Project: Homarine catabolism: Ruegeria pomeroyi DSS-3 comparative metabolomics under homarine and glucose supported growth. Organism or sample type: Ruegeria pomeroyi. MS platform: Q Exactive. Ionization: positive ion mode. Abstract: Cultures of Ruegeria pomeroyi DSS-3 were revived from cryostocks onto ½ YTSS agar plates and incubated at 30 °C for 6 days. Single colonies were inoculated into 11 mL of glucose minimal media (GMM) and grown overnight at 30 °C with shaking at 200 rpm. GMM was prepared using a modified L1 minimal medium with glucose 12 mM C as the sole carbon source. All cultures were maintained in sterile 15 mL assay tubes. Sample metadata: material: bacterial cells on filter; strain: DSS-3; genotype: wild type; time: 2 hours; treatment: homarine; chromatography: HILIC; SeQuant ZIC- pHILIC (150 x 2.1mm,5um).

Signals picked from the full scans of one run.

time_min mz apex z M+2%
4.13 132.0445 3.5e4 - -
4.13 150.0883 3.3e4 - -
4.13 163.1169 2.7e4 - -
4.13 61.0485 2.0e4 - -
4.13 340.2677 1.8e4 - -
4.13 212.1645 1.7e4 - -
4.13 131.1563 1.6e4 - -
4.14 230.2478 8.7e4 - -
4.14 315.3006 5.0e4 - -
4.14 182.1342 4.2e4 - -
4.19 222.1488 2.5e4 - -
4.27 160.1332 3.8e4 - -
4.27 233.9148 1.6e4 - -
4.28 72.0815 1.7e5 - -
4.28 100.1125 1.4e5 - -
4.28 112.0621 1.3e5 - -
4.28 96.0561 4.4e4 - -
4.28 120.0558 4.1e4 - -
4.28 212.0741 3.3e4 - -
4.28 85.0515 3.1e4 - -
4.28 259.1475 2.4e4 - -
4.28 148.0952 2.0e4 - -
4.28 234.0670 1.8e4 - -
4.30 70.0658 8.0e4 - -
4.30 86.0970 2.6e4 - -
4.30 237.1960 1.6e4 - -
4.32 96.0449 4.9e4 - -
4.32 106.0655 1.6e4 - -
4.33 100.0761 2.0e5 - -
4.33 240.2321 1.7e4 - -
4.35 226.0532 1.8e4 - -
4.35 150.0914 1.8e4 - -
4.38 552.8708 1.6e4 - -
4.39 139.0502 2.8e4 - -
4.43 152.0705 3.3e4 - -
4.44 100.0761 1.8e5 - -
4.46 244.1908 1.7e4 - -
4.49 245.0954 1.9e4 - -
4.51 134.0903 2.7e4 - -
4.51 209.1538 1.7e4 - -
4.51 98.0969 1.7e4 - -
4.52 306.1810 2.5e4 - -
4.52 123.9409 2.0e4 - -
4.52 334.3103 2.0e4 - -
4.52 148.9934 2.0e4 - -
4.52 180.0956 1.7e4 - -
4.52 154.1339 1.7e4 - -
4.54 405.1349 6.6e4 - -
4.54 384.1563 5.8e4 - -
4.54 186.1853 2.4e4 - -
4.54 404.0322 1.8e4 - -
4.54 192.9445 1.6e4 - -
4.54 101.0795 1.6e4 - -
4.55 162.0761 4.3e4 - -
4.55 319.0547 4.1e4 - -
4.55 128.0708 3.7e4 - -
4.55 262.2379 1.6e4 - -
4.55 231.1228 1.6e4 - -
4.57 135.0966 4.7e4 - -
4.57 115.0868 3.0e4 - -
4.57 350.3263 2.2e4 - -
4.57 164.1070 1.9e4 - -
4.57 360.1803 1.6e4 - -
4.59 136.0758 3.2e4 - -
4.59 224.1645 2.0e4 - -
4.59 408.3681 1.8e4 - -
4.60 181.1019 9.3e4 - -
4.60 150.0267 2.6e4 - -
4.60 212.1646 1.9e4 - -
4.62 272.2581 1.8e4 - -
4.62 181.1699 1.6e4 - -
4.63 107.9672 8.1e4 - -
4.63 213.0935 1.7e4 - -
4.63 192.0516 1.7e4 - -
4.65 680.4793 2.8e4 - -
4.66 377.1453 3.2e4 - -
4.66 318.3003 1.9e4 - -
4.66 210.0583 1.8e4 - -
4.68 141.0005 7.1e4 - -
4.68 330.2636 2.3e4 - -
4.68 193.1587 2.3e4 - -
4.68 123.1170 1.9e4 - -
4.70 155.1066 1.6e4 - -
4.71 167.0836 5.6e4 - -
4.71 95.0190 1.7e4 - -
4.71 278.9034 1.7e4 - -
4.73 396.9157 2.7e4 - -
4.73 438.3789 2.1e4 - -
4.73 394.3525 2.0e4 - -
4.73 172.1526 1.7e4 - -
4.74 226.8311 1.7e4 - -
4.78 109.0764 2.2e5 - -
4.78 87.0559 2.1e5 - -
4.78 75.0560 2.0e5 - -
4.78 176.0927 2.0e5 - -
4.78 111.0556 1.9e5 - -
4.78 153.0770 1.9e5 - -
4.78 81.0454 1.8e5 1 -
4.78 139.0866 1.8e5 - -
4.78 195.1236 1.6e5 - -
4.78 232.1194 1.6e5 - -
4.78 99.0921 1.3e5 - -
4.78 143.0816 1.3e5 - -
4.78 100.0874 1.2e5 - -
4.78 195.0878 1.2e5 - -
4.78 203.1034 1.1e5 - -
4.78 129.0660 1.1e5 - -
4.78 135.0666 1.1e5 - -
4.78 96.0561 9.8e4 - -
4.78 111.0669 8.8e4 - -
4.78 88.0511 8.1e4 - -
4.78 262.1421 6.9e4 - -
4.78 69.0454 6.8e4 - -
4.78 155.0816 6.6e4 - -
4.78 127.0505 6.3e4 - -
4.78 127.0615 6.1e4 - -
4.78 217.1081 5.9e4 - -
4.78 279.1587 5.9e4 - -
4.78 130.0612 5.2e4 - -
4.78 168.1236 4.5e4 - -
4.78 105.0678 4.4e4 - -
4.78 114.0553 4.1e4 - -
4.78 119.0823 3.6e4 - -
4.78 159.0765 3.3e4 - -
4.78 68.0502 2.5e4 - -
4.79 66.0346 3.7e4 - -
4.79 76.0764 2.6e4 - -
4.81 212.0782 7.4e4 - -
4.81 148.0949 2.4e4 - -
4.81 280.1648 2.1e4 - -
4.81 311.2328 2.1e4 - -
4.81 151.0915 1.9e4 - -
4.81 424.3629 1.7e4 - -
4.82 420.3318 3.2e4 - -
4.82 445.1645 2.5e4 - -
4.82 266.9677 1.9e4 - -
4.84 91.0507 7.6e4 - -
4.84 170.0597 4.2e4 - -
4.84 227.2003 2.1e4 - -
4.86 144.1383 2.0e5 - -
4.86 161.1073 1.7e5 - -
4.86 339.2641 9.4e4 - -
4.86 479.1920 7.8e4 - -
4.86 89.0715 6.9e4 - -
4.86 400.2438 6.2e4 - -
4.86 336.3260 5.8e4 - -
4.86 226.8257 4.1e4 - -
4.86 396.3947 3.5e4 - -
4.86 165.0738 3.3e4 - -
4.86 309.1304 3.2e4 - -
4.86 154.1227 3.2e4 - -
4.86 180.1019 3.1e4 - -
4.86 169.1224 2.3e4 - -
4.86 380.3372 2.3e4 - -
4.86 355.3680 2.2e4 - -
4.86 153.0910 2.1e4 - -
4.86 89.0796 2.0e4 - -
4.87 243.2068 3.3e4 - -
4.87 189.1386 2.4e4 - -
4.87 187.1442 2.4e4 - -
4.87 212.1646 1.6e4 - -
4.89 481.1864 2.8e4 - -
4.89 371.3267 2.2e4 - -
4.89 176.1394 2.0e4 - -
4.90 152.0706 2.1e5 - -
4.90 97.0844 3.3e4 - -
4.90 165.1387 3.2e4 - -
4.90 65.0267 2.7e4 - -
4.90 170.1003 1.9e4 - -
4.90 231.2513 1.8e4 - -
4.90 177.0883 1.6e4 - -
4.92 273.0891 1.3e5 - -
4.92 139.1230 4.2e4 - -
4.92 119.0355 4.1e4 - -
4.92 268.3352 1.7e4 - -
4.93 372.0777 3.5e4 - -
4.93 211.1693 3.1e4 - -
4.93 165.1468 3.0e4 - -
4.93 145.1417 2.0e4 - -
4.93 193.1587 2.0e4 - -
4.93 233.1121 1.9e4 - -
4.93 237.1962 1.7e4 - -
4.93 569.2997 1.7e4 - -
4.95 332.1855 2.7e4 - -
4.95 133.0635 2.6e4 - -
4.95 115.0505 2.0e4 - -
4.95 247.1651 1.7e4 - -
4.96 245.0879 2.1e4 - -
4.96 162.1107 1.8e4 - -
4.96 85.0402 1.6e4 - -
4.96 480.1946 1.6e4 - -
4.98 137.0652 1.6e5 - -
4.98 257.1131 1.1e5 - -
4.98 271.1122 3.5e4 - -
4.98 346.0811 3.3e4 - -
4.98 278.2110 2.5e4 - -
4.98 610.1837 2.1e4 - -
4.98 150.0914 1.9e4 - -
4.98 141.0659 1.7e4 - -
5.00 156.1384 2.2e4 - -
5.00 258.2792 1.9e4 - -
5.01 146.1176 1.8e4 - -
5.03 61.0485 2.3e4 - -
5.03 245.0954 2.0e4 - -
5.03 72.0451 1.9e4 - -
5.03 367.3318 1.7e4 - -
5.04 96.0449 5.1e4 - -
5.06 275.1032 1.7e4 - -
5.06 170.1540 1.6e4 - -
5.07 120.1022 1.8e4 - -
5.09 137.0589 6.1e4 - -
5.09 391.9605 3.4e4 - -
5.09 172.1332 1.7e4 - -
5.11 202.2166 1.9e4 - -
5.12 85.0766 1.5e5 - -
5.12 199.1805 2.0e4 - -
5.12 95.0190 1.9e4 - -
5.12 408.3681 1.9e4 - -
5.12 68.0502 1.7e4 - -
5.12 222.1125 1.7e4 - -
5.15 141.0470 4.6e4 - -
5.17 355.3681 1.6e4 - -
5.19 137.0652 1.1e5 - -
5.22 313.1756 4.2e4 - -
5.23 140.9592 2.7e4 - -
5.23 187.1442 1.7e4 - -
5.23 380.3369 1.6e4 - -
5.25 224.1643 2.6e4 - -
5.25 164.1070 1.6e4 - -
5.25 183.1016 1.6e4 - -
5.27 227.1633 1.6e4 - -
5.28 110.0716 1.9e5 - -
5.28 137.0822 1.8e5 - -
5.28 124.0871 1.6e5 - -
5.28 136.0870 1.5e5 - -
5.28 84.0562 1.3e5 - -
5.28 151.0973 1.2e5 - -
5.28 154.0975 1.1e5 - -
5.28 139.0978 9.0e4 - -
5.28 126.0663 8.7e4 - -
5.28 102.0666 8.6e4 - -
5.28 117.0661 8.5e4 - -
5.28 100.0510 8.2e4 - -
5.28 145.0971 8.1e4 - -
5.28 152.0819 8.0e4 - -
5.28 108.0560 6.3e4 - -
5.28 115.0869 6.2e4 - -
5.28 156.0769 6.2e4 - -
5.28 149.0823 5.7e4 - -
5.28 176.0918 5.6e4 - -
5.28 167.0930 5.2e4 - -
5.28 128.0820 5.1e4 - -
5.28 150.1025 4.6e4 - -
5.28 153.0770 4.1e4 - -
5.28 143.0815 4.0e4 - -
5.28 148.0868 3.8e4 - -
5.28 195.0878 3.7e4 - -
5.28 139.0866 3.5e4 - -
5.28 96.0561 3.2e4 - -
5.28 138.1027 3.0e4 - -
5.28 141.0658 2.7e4 - -
5.28 157.0972 2.6e4 - -
5.28 204.1233 2.2e4 - -
5.28 135.0665 2.2e4 - -
5.28 111.0669 2.1e4 - -
5.28 182.1023 2.1e4 - -
5.28 85.0402 2.0e4 - -
5.28 233.1125 1.8e4 - -
5.28 129.1024 1.7e4 - -
5.28 168.0768 1.6e4 - -
5.28 72.0451 1.6e4 - -
5.31 144.1019 1.7e4 - -
5.33 107.0496 2.5e4 - -
5.36 167.0896 1.6e5 - -
5.36 244.0636 2.7e4 - -
5.36 424.3629 1.9e4 - -
5.39 124.1033 1.7e4 - -
5.41 103.0546 1.1e5 - -
5.41 147.9837 1.6e4 - -
5.43 67.0298 1.7e4 - -
5.43 352.0470 1.7e4 - -
5.44 162.1277 2.0e4 - -
5.44 95.0497 1.6e4 - -
5.47 131.0493 1.9e4 - -
5.47 153.0911 1.6e4 - -
5.49 150.0267 2.4e4 - -
5.50 128.1311 1.6e5 - -
5.50 111.0808 1.8e4 - -
5.52 173.1302 4.4e4 - -
5.52 127.1249 4.1e4 - -
5.52 296.0455 1.8e4 - -
5.52 367.3320 1.6e4 - -
5.54 143.0834 2.2e5 - -
5.54 110.0604 1.6e5 - -
5.54 262.1243 2.3e4 - -
5.54 188.1281 1.8e4 - -
5.54 182.1176 1.7e4 - -
5.55 139.0977 4.9e4 - -
5.55 98.0903 3.0e4 - -
5.55 101.0602 1.9e4 - -
5.55 210.0502 1.7e4 - -
5.57 88.0763 1.5e5 - -
5.57 62.9825 3.1e4 - -
5.57 157.1700 2.2e4 - -
5.57 330.0597 2.0e4 - -
5.57 167.1067 1.9e4 - -
5.57 150.0914 1.8e4 - -
5.57 246.2427 1.8e4 - -
5.57 105.0702 1.6e4 - -
5.57 257.1496 1.6e4 - -
5.58 316.2846 2.3e4 - -
5.58 278.2026 1.6e4 - -
5.58 129.1345 1.6e4 - -
5.60 97.0844 1.6e5 - -
5.61 397.2695 2.7e4 - -
5.61 227.2005 2.0e4 - -
5.61 140.1070 1.9e4 - -
5.61 108.0685 1.8e4 - -
5.61 282.1910 1.8e4 - -
5.61 228.1230 1.6e4 - -
5.63 193.0949 3.4e4 - -
5.63 136.0757 2.6e4 - -
5.63 160.0968 2.1e4 - -
5.63 272.2583 1.9e4 - -
5.63 126.0915 1.8e4 - -
5.64 145.9854 3.9e4 - -
5.64 148.0968 3.8e4 - -
5.64 342.2023 2.9e4 - -
5.64 80.9485 2.2e4 - -
5.64 538.1622 2.1e4 - -
5.64 214.1436 1.6e4 - -
5.66 154.1226 2.7e4 - -
5.66 207.1127 2.1e4 - -
5.66 340.2677 1.7e4 - -
5.67 89.0602 1.6e4 - -
5.67 169.1223 1.6e4 - -
5.69 311.2326 3.3e4 - -
5.69 317.1917 2.2e4 - -
5.70 93.0408 6.5e4 - -
5.70 112.0621 4.9e4 - -
5.70 125.1075 4.8e4 - -
5.70 229.1991 2.9e4 - -
5.70 493.3269 2.8e4 - -
5.70 176.1395 2.4e4 - -
5.72 170.0597 4.9e4 - -
5.72 193.1337 3.0e4 - -
5.72 237.1962 2.4e4 - -
5.72 112.0760 2.3e4 - -
5.73 88.1126 3.2e4 - -
5.73 405.1994 2.1e4 - -
5.73 103.9561 1.9e4 - -
5.75 140.1434 7.7e4 - -
5.75 313.1433 5.4e4 - -
5.75 278.9031 2.7e4 - -
5.76 82.0532 5.5e4 - -
5.76 226.1800 5.3e4 - -
5.76 396.9159 3.9e4 - -
5.76 396.3946 2.7e4 - -
5.76 79.0422 2.3e4 - -
5.78 212.1434 5.2e4 - -
5.78 136.0219 2.7e4 - -
5.78 259.1475 2.6e4 - -
5.80 128.9537 3.7e4 - -
5.81 277.0949 4.1e4 - -
5.81 469.9379 3.7e4 - -
5.81 392.2873 2.7e4 - -
5.81 182.0481 2.5e4 - -
5.83 290.2688 5.2e4 - -
5.86 492.3238 7.9e4 - -
5.88 75.0560 2.2e5 - -
5.88 232.1195 2.1e5 - -
5.88 123.0555 1.8e5 - -
5.88 568.2958 1.6e5 - -
5.88 107.0607 1.1e5 - -
5.88 166.0723 9.2e4 - -
5.88 88.0512 8.4e4 - -
5.88 69.0453 8.2e4 - -
5.88 139.0502 7.0e4 - -
5.88 105.0451 6.8e4 - -
5.88 93.0452 5.3e4 - -
5.88 89.0351 4.5e4 - -
5.88 96.0813 3.9e4 - -
5.88 279.1582 3.5e4 - -
5.89 329.2795 3.5e4 - -
5.91 175.1230 8.9e4 - -
5.91 161.0961 7.2e4 - -
5.91 474.8932 5.0e4 - -
5.91 66.0346 4.7e4 - -
5.91 179.1624 4.5e4 - -
5.91 256.2634 4.2e4 - -
5.92 123.0918 1.6e5 - -
5.92 536.1651 7.5e4 - -
5.92 133.0761 5.5e4 - -
5.92 120.0669 4.1e4 - -
5.94 141.1617 8.0e4 - -
5.94 119.0687 5.9e4 - -
5.94 198.1489 5.4e4 - -
5.95 384.3583 5.9e4 - -
5.97 163.0558 1.2e5 - -
5.97 105.0450 7.6e4 - -
